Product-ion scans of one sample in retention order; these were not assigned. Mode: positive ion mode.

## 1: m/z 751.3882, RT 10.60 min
<peaks>
631.4377 (2)
632.4420 (1)
751.3871 (100)
</peaks>

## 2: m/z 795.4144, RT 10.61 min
<peaks>
675.4644 (3)
676.4597 (1)
677.4571 (1)
795.4126 (100)
</peaks>

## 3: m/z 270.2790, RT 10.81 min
<peaks>
270.0461 (11)
270.1299 (10)
270.2246 (3)
270.2787 (100)
</peaks>

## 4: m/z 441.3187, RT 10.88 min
<peaks>
83.0849 (59)
87.1131 (32)
88.8700 (29)
94.9208 (32)
97.1007 (48)
101.0592 (34)
109.1006 (43)
117.0536 (49)
129.0541 (100)
149.9913 (54)
185.0216 (35)
187.0571 (55)
197.1912 (36)
321.0576 (30)
430.1911 (32)
</peaks>

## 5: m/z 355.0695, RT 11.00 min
<peaks>
73.0465 (7)
91.0570 (100)
109.0678 (5)
114.0731 (14)
268.9778 (30)
285.0092 (68)
286.9883 (25)
303.0195 (45)
304.9990 (6)
339.0378 (4)
355.0700 (73)
</peaks>

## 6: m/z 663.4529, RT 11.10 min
<peaks>
50.9023 (4)
57.0532 (5)
79.0108 (6)
116.8493 (5)
120.8640 (5)
151.1443 (5)
192.0672 (5)
211.0909 (5)
274.1826 (5)
324.8428 (5)
366.7732 (5)
405.1235 (5)
410.2586 (5)
439.0767 (5)
439.2015 (10)
475.3355 (12)
491.3312 (11)
495.2654 (63)
551.3261 (30)
551.9365 (7)
663.4567 (100)
</peaks>

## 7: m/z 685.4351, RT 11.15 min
<peaks>
670.4022 (1)
685.4348 (100)
</peaks>

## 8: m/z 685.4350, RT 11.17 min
<peaks>
670.4018 (1)
685.4341 (100)
</peaks>

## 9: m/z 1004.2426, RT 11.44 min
<peaks>
56.9092 (5)
68.0965 (6)
127.1370 (6)
173.0087 (6)
179.9622 (6)
268.0293 (6)
333.8871 (6)
442.6867 (6)
509.9641 (6)
650.8443 (6)
778.8087 (6)
939.5713 (6)
973.0397 (6)
988.8380 (6)
1004.2393 (100)
</peaks>

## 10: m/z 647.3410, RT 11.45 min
<peaks>
527.3914 (3)
528.3945 (1)
647.3400 (100)
</peaks>

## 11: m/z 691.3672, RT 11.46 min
<peaks>
571.4169 (3)
572.4216 (1)
691.3662 (100)
</peaks>

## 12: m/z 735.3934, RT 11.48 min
<peaks>
615.4426 (2)
616.4500 (1)
735.3926 (100)
</peaks>

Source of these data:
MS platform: LTQ Orbitrap Elite
Study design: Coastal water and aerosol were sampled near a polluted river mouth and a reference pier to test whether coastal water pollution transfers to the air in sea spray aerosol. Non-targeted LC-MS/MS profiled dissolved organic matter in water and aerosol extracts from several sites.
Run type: blank
Method: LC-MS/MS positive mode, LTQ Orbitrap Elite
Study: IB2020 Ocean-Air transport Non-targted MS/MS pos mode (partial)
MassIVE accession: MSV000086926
